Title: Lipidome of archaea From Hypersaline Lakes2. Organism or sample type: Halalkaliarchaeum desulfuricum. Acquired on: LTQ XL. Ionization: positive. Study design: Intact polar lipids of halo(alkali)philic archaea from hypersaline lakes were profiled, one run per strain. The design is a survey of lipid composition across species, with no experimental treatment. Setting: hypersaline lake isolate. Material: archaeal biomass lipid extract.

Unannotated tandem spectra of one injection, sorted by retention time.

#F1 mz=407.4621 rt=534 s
239.279|35; 360.409|1000; 361.419|244; 405.334|27

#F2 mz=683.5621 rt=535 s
406.458|153; 429.490|234; 455.296|111; 623.525|108; 649.175|122; 663.571|247; 664.572|511; 665.521|562; 667.553|139; 681.629|1000

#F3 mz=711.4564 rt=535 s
367.237|371; 415.461|242; 453.277|832; 454.341|174; 455.229|111; 539.429|724; 540.351|124; 625.394|1000; 626.467|297; 709.496|383

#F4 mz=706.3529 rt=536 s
412.846|167; 431.120|204; 498.903|271; 517.151|146; 584.906|234; 603.184|273; 670.846|146; 689.134|1000; 690.185|271; 704.414|169

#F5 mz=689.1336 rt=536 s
326.813|331; 345.123|283; 413.041|285; 431.112|469; 498.739|720; 517.201|374; 584.008|125; 584.960|705; 603.283|1000; 670.923|343

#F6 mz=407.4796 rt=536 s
133.142|21; 239.247|26; 360.415|1000; 362.426|31; 405.271|24

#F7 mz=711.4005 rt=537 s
281.258|141; 367.219|432; 415.460|221; 453.334|784; 454.365|189; 539.359|787; 540.338|195; 625.349|1000; 626.321|341; 709.542|265

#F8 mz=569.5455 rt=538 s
371.313|314; 423.421|108; 425.471|123; 509.409|133; 549.686|367; 550.683|1000; 551.520|752; 552.529|245; 553.535|166; 567.488|958

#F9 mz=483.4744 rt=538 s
283.289|105; 315.360|28; 337.325|59; 423.300|48; 463.422|38; 464.768|87; 465.476|1000; 466.462|314; 467.508|70; 481.258|59

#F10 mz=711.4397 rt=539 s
367.136|430; 368.274|143; 415.306|189; 453.242|912; 454.295|147; 539.372|706; 540.377|149; 625.355|1000; 626.355|344; 709.551|273

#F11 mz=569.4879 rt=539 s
507.301|144; 510.510|147; 532.541|106; 533.335|181; 549.562|292; 550.535|1000; 551.436|598; 552.524|218; 553.534|119; 567.529|872

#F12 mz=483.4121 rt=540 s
283.219|150; 337.325|61; 421.312|23; 423.422|44; 463.435|26; 465.350|1000; 466.366|280; 467.426|57; 481.448|79

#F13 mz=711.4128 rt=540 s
367.269|336; 368.311|85; 415.426|179; 453.279|802; 454.340|215; 539.359|688; 540.329|166; 625.448|1000; 626.418|263; 709.422|330

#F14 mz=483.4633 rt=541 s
265.253|21; 283.266|76; 337.201|42; 421.371|32; 423.438|22; 463.481|21; 465.375|1000; 466.502|288; 467.495|67; 481.424|79

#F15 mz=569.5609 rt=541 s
507.183|152; 509.444|204; 512.414|215; 533.478|202; 549.497|382; 550.534|842; 551.515|523; 552.430|577; 553.431|258; 567.534|1000

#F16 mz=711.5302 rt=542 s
281.224|101; 367.349|411; 415.443|218; 453.324|923; 454.322|184; 539.344|696; 540.397|183; 625.366|1000; 626.338|338; 709.482|296

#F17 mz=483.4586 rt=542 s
283.159|121; 337.256|33; 422.204|30; 423.268|49; 463.367|54; 465.457|1000; 466.434|292; 467.346|89; 481.459|93; 483.462|405

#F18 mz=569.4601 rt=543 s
327.404|255; 371.360|183; 509.490|237; 512.445|196; 549.437|381; 550.500|784; 551.462|586; 552.447|275; 553.473|308; 567.465|1000

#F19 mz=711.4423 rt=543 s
281.315|101; 367.334|323; 415.438|145; 453.305|758; 454.326|143; 539.334|683; 540.326|194; 625.465|1000; 626.400|288; 709.377|318

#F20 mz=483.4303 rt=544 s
283.310|98; 337.231|25; 421.392|36; 423.336|22; 463.265|37; 465.316|1000; 466.418|270; 467.323|50; 481.398|73

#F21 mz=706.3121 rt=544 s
326.850|157; 412.841|146; 431.242|174; 498.937|227; 517.308|147; 585.156|204; 603.277|313; 670.963|159; 689.190|1000; 690.191|263

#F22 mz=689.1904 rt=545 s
327.026|234; 345.104|216; 412.969|218; 431.129|412; 498.932|588; 517.139|374; 584.313|142; 585.049|573; 603.153|1000; 671.158|341

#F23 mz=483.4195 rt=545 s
283.220|99; 337.207|37; 421.215|31; 423.281|35; 463.322|32; 464.561|82; 465.413|1000; 466.481|271; 481.536|67

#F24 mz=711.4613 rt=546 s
367.165|435; 415.367|236; 453.239|890; 454.246|208; 539.263|696; 540.328|236; 625.249|1000; 626.387|349; 692.245|128; 709.523|403

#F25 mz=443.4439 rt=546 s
215.220|234; 229.154|685; 297.345|262; 315.215|1000; 316.264|222; 339.259|427; 357.209|271; 407.222|176; 425.430|237; 441.382|219

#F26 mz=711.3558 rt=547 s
281.178|99; 367.200|315; 415.407|166; 453.212|757; 454.318|144; 539.243|600; 540.352|175; 625.375|1000; 626.307|254; 709.636|414

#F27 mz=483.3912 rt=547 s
283.286|114; 337.302|35; 421.465|25; 423.238|21; 463.316|52; 465.325|1000; 466.426|256; 467.538|55; 481.402|64

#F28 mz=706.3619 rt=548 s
326.923|201; 412.892|143; 431.109|216; 499.049|202; 517.184|161; 584.948|232; 603.214|300; 670.961|215; 689.110|1000; 690.173|306

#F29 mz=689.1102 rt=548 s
326.823|386; 345.283|443; 412.728|365; 431.184|570; 498.523|790; 499.141|385; 517.275|634; 584.857|951; 603.302|1000; 670.892|656

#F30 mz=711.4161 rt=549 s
367.290|369; 368.353|125; 415.413|190; 453.299|913; 454.289|163; 539.326|781; 625.337|1000; 626.298|374; 691.934|139; 709.509|741

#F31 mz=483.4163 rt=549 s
283.177|90; 337.329|42; 423.262|24; 463.447|49; 465.490|1000; 466.437|234; 467.402|55; 481.377|68

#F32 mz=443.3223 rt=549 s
211.226|121; 215.201|109; 229.200|400; 297.282|179; 315.222|1000; 316.311|110; 339.269|180; 357.226|107; 425.365|155; 441.432|191

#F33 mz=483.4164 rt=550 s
283.278|94; 337.177|37; 415.405|30; 423.301|42; 463.299|39; 464.335|40; 465.448|1000; 466.462|291; 467.455|45; 481.390|73

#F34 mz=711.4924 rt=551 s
367.203|369; 415.459|204; 453.286|803; 454.317|170; 539.251|817; 540.336|200; 625.298|954; 626.278|405; 691.890|140; 709.551|1000

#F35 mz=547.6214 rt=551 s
187.231|852; 215.116|582; 269.268|522; 285.332|473; 327.388|601; 353.430|924; 357.155|582; 367.386|623; 465.098|790; 545.444|1000

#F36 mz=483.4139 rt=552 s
281.265|22; 283.339|98; 337.175|32; 423.211|26; 463.501|57; 465.329|1000; 466.365|341; 467.485|58; 481.462|72

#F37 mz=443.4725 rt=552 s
111.101|57; 211.217|140; 215.243|135; 229.212|363; 297.346|114; 315.243|1000; 316.360|218; 339.259|169; 425.456|138; 441.391|113

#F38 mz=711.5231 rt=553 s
367.237|398; 415.399|220; 453.291|641; 454.307|164; 539.329|635; 540.218|153; 625.279|663; 626.366|278; 693.456|131; 709.562|1000

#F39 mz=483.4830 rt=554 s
283.212|106; 337.189|34; 421.266|29; 423.316|42; 463.388|42; 464.426|66; 465.449|1000; 466.505|337; 467.562|66; 481.362|74

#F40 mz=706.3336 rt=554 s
327.023|154; 431.158|184; 499.041|212; 517.223|155; 584.900|246; 603.193|282; 671.010|230; 687.460|181; 689.064|1000; 690.255|291

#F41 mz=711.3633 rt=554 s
367.217|237; 415.337|133; 453.229|534; 539.248|480; 540.478|185; 625.392|665; 626.367|133; 692.461|124; 693.516|112; 709.555|1000

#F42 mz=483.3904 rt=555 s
283.335|134; 337.237|40; 421.216|37; 423.332|38; 449.505|33; 463.389|72; 465.362|1000; 466.350|265; 467.437|131; 481.419|53

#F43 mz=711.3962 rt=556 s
367.254|264; 453.215|410; 454.228|124; 539.398|349; 625.428|443; 626.384|169; 692.470|131; 693.590|131; 695.420|116; 709.529|1000

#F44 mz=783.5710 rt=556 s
227.288|180; 398.842|233; 399.476|352; 406.436|271; 746.584|542; 747.576|187; 749.678|205; 764.759|398; 765.650|312; 781.639|1000

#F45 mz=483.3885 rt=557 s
283.257|75; 284.294|31; 421.375|27; 423.375|39; 463.468|62; 464.413|53; 465.461|1000; 466.458|236; 467.409|93; 481.374|67

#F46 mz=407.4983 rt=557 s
133.104|140; 210.165|270; 239.183|200; 295.354|196; 349.322|167; 387.323|290; 389.408|824; 390.371|190; 391.353|302; 405.350|1000

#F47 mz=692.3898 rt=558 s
657.563|1000; 658.601|298; 675.310|146; 676.422|32

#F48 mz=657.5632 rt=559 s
215.134|378; 229.207|77; 429.375|216; 443.349|1000; 444.420|189; 511.513|147; 571.405|374; 572.435|101; 621.485|89; 639.352|95

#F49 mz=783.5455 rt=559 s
368.378|25; 399.359|56; 406.413|59; 746.515|52; 749.441|24; 763.723|38; 764.892|61; 765.667|40; 781.581|121; 783.541|1000

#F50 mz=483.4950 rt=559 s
283.218|102; 337.315|36; 415.385|35; 423.446|33; 463.446|36; 464.741|100; 465.458|1000; 466.490|248; 467.426|89; 481.398|82

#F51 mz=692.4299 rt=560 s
657.460|1000; 658.400|308; 675.364|167; 676.338|38

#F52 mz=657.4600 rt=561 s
215.218|365; 425.397|95; 429.277|249; 443.292|1000; 444.401|185; 511.471|120; 571.425|483; 572.494|92; 621.421|85; 639.561|76

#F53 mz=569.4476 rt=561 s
298.345|34; 371.386|49; 532.381|48; 549.684|90; 550.678|106; 551.370|131; 552.480|70; 553.471|102; 567.575|244; 569.440|1000

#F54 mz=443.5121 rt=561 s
195.198|164; 215.234|65; 229.237|234; 291.309|65; 315.248|1000; 316.389|173; 339.291|127; 357.244|80; 407.306|64; 425.332|141

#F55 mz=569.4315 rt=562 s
327.324|160; 371.288|202; 509.496|172; 533.333|245; 549.501|497; 550.554|473; 551.470|1000; 552.553|464; 553.486|821; 567.548|948

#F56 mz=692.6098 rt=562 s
657.394|1000; 658.465|369; 675.378|193; 676.337|49

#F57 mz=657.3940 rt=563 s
215.205|388; 425.336|87; 429.357|253; 443.411|1000; 444.409|233; 511.438|128; 571.379|459; 572.404|116; 621.487|107; 639.566|94

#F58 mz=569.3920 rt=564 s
281.215|219; 371.169|257; 532.183|207; 533.387|291; 549.349|372; 550.382|418; 551.355|915; 552.426|451; 553.508|776; 567.482|1000

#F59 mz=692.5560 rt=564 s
657.479|1000; 658.488|314; 675.346|173; 676.436|39

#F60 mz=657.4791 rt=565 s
215.168|469; 229.184|80; 429.428|234; 443.394|1000; 444.283|171; 511.336|138; 571.388|433; 572.421|144; 621.458|102; 639.596|101

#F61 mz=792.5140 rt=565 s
406.443|198; 407.453|195; 431.296|82; 498.956|93; 517.309|85; 671.078|104; 689.305|86; 757.528|1000; 758.635|301; 775.370|182

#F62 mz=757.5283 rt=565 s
439.449|50; 443.354|217; 457.317|90; 525.447|51; 635.513|42; 653.334|48; 657.539|51; 671.486|1000; 672.523|230; 739.651|105

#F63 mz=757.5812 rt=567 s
229.216|44; 439.286|44; 443.408|233; 457.477|72; 525.494|58; 585.372|55; 653.440|60; 657.442|58; 671.435|1000; 672.490|201

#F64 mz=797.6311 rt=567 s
406.317|278; 413.383|211; 453.228|741; 539.286|796; 625.314|838; 711.434|1000; 712.523|331; 760.658|289; 778.630|264; 795.693|500

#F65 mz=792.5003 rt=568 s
406.414|163; 407.468|169; 431.212|146; 499.052|111; 517.286|127; 585.102|137; 689.232|145; 757.504|1000; 758.590|243; 775.213|311

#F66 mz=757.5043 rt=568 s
439.334|51; 443.438|259; 457.457|108; 571.340|42; 585.203|53; 653.477|53; 657.414|53; 671.371|1000; 672.470|140; 739.559|75

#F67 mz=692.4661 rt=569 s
657.476|1000; 658.398|308; 675.401|183; 676.472|37

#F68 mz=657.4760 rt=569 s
215.244|401; 229.136|77; 429.337|204; 443.309|1000; 444.299|185; 511.300|159; 571.407|442; 572.477|137; 621.412|78; 639.546|99

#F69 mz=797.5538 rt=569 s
368.432|144; 453.314|718; 539.366|823; 540.359|177; 625.354|595; 626.481|156; 711.414|1000; 712.435|283; 760.518|161; 795.680|425

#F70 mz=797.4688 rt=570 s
406.391|198; 453.365|720; 539.325|874; 540.392|205; 625.382|737; 626.504|259; 711.445|1000; 712.528|418; 778.616|186; 795.661|349

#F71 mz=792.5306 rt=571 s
406.419|148; 407.421|166; 431.201|172; 498.954|176; 585.020|182; 671.007|192; 689.166|141; 757.524|1000; 758.545|244; 775.256|361

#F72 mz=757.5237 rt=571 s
443.317|210; 457.314|84; 525.477|36; 529.426|36; 585.430|54; 635.510|39; 657.470|61; 671.441|1000; 672.520|164; 739.614|60

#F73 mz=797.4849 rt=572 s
367.281|184; 453.293|747; 454.348|182; 539.414|745; 625.397|748; 626.356|219; 711.427|1000; 712.401|320; 760.536|219; 795.636|233

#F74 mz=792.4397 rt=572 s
407.464|170; 431.220|165; 498.954|233; 517.241|179; 585.021|231; 671.050|247; 689.285|190; 757.600|1000; 758.613|185; 775.202|499

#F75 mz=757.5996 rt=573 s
297.344|47; 443.331|243; 457.391|106; 525.557|50; 585.187|46; 653.575|60; 657.535|66; 671.487|1000; 672.568|173; 739.547|81

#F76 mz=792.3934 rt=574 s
326.887|220; 406.416|199; 407.403|200; 431.181|229; 499.005|254; 517.209|216; 585.089|273; 689.194|229; 757.610|1000; 775.271|513

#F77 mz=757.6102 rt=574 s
439.427|42; 443.363|212; 457.295|119; 525.563|43; 585.158|108; 653.557|70; 657.509|41; 671.475|1000; 672.513|182; 739.467|63

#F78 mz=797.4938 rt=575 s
453.305|751; 454.300|154; 539.247|797; 540.269|166; 625.313|753; 626.330|251; 711.364|1000; 712.458|295; 778.531|135; 795.594|243

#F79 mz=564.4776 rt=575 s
529.383|1000; 530.461|155; 545.552|34; 546.815|76; 547.463|299; 548.317|49; 562.466|22

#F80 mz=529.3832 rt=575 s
211.131|29; 215.241|185; 229.220|58; 297.369|81; 425.332|75; 429.437|560; 430.404|48; 443.327|1000; 444.455|122; 511.544|28

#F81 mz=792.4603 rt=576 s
327.027|285; 431.178|314; 498.961|351; 517.217|284; 585.100|281; 670.944|352; 689.236|335; 757.071|297; 757.744|1000; 775.239|825

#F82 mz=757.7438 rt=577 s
443.292|176; 457.357|93; 525.518|38; 543.357|48; 585.287|44; 653.474|77; 657.646|61; 671.477|1000; 672.425|142; 739.483|110

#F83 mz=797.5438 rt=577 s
453.260|713; 454.290|146; 539.370|850; 540.473|199; 625.390|824; 626.549|165; 711.386|1000; 712.389|352; 778.071|190; 795.663|234

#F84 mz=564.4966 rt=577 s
529.474|1000; 530.480|192; 545.397|40; 547.284|353; 548.416|63; 562.669|27

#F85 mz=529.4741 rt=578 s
215.196|226; 229.176|62; 297.349|62; 315.217|79; 425.257|57; 429.336|501; 430.398|75; 443.409|1000; 444.430|167; 511.456|39

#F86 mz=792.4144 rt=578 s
406.379|222; 407.402|219; 431.167|269; 498.936|251; 517.178|227; 585.020|297; 671.064|270; 689.124|268; 757.435|1000; 775.146|622

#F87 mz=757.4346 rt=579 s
297.348|42; 443.414|293; 457.398|77; 543.632|63; 585.219|68; 653.558|44; 657.513|81; 671.364|1000; 672.505|174; 739.616|70

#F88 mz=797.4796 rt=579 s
453.350|704; 454.389|155; 539.281|744; 540.277|243; 625.339|807; 626.360|173; 711.327|1000; 712.412|319; 760.419|146; 795.640|287

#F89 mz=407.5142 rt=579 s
360.364|1000; 361.400|219; 405.334|25

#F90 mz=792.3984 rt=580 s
406.420|343; 431.136|284; 498.928|331; 517.144|299; 585.099|380; 671.026|393; 689.189|316; 757.563|1000; 775.130|848; 776.187|280

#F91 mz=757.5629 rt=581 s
297.243|55; 439.447|51; 443.434|236; 457.484|117; 571.325|45; 653.534|57; 657.570|93; 671.508|1000; 672.536|148; 739.592|76

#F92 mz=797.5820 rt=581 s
453.205|596; 539.292|601; 540.338|200; 625.287|671; 626.404|231; 711.331|1000; 712.479|268; 760.429|149; 778.389|155; 795.650|338

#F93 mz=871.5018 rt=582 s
215.110|333; 429.446|636; 443.420|1000; 444.472|190; 571.413|199; 643.518|243; 657.453|898; 658.537|264; 785.504|874; 786.568|254

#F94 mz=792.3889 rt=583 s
326.975|231; 406.393|327; 407.416|326; 431.204|236; 498.869|327; 517.145|244; 585.112|328; 671.024|283; 757.462|1000; 775.173|621

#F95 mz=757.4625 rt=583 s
297.347|55; 443.385|265; 457.380|46; 525.615|57; 585.254|59; 653.587|88; 657.388|59; 671.491|1000; 672.656|139; 739.615|78

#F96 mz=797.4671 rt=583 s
413.237|224; 453.321|780; 539.366|799; 540.282|205; 625.373|814; 626.475|252; 711.422|1000; 712.464|450; 777.800|265; 795.627|353

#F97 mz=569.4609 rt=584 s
371.180|205; 443.402|222; 532.464|344; 533.585|301; 549.361|466; 550.409|681; 551.412|957; 552.740|654; 553.436|1000; 567.533|842

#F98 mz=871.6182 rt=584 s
429.275|566; 443.361|892; 444.462|154; 643.582|194; 657.539|1000; 658.540|195; 725.631|156; 785.571|828; 786.663|185; 835.551|181

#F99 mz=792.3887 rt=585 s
326.936|279; 406.383|438; 407.405|553; 431.157|261; 499.026|323; 585.112|252; 671.138|315; 689.299|310; 757.474|1000; 775.159|663

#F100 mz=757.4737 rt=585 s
439.446|64; 443.252|201; 457.369|169; 525.620|61; 585.054|66; 653.467|94; 657.513|55; 671.388|1000; 672.552|107; 739.595|96
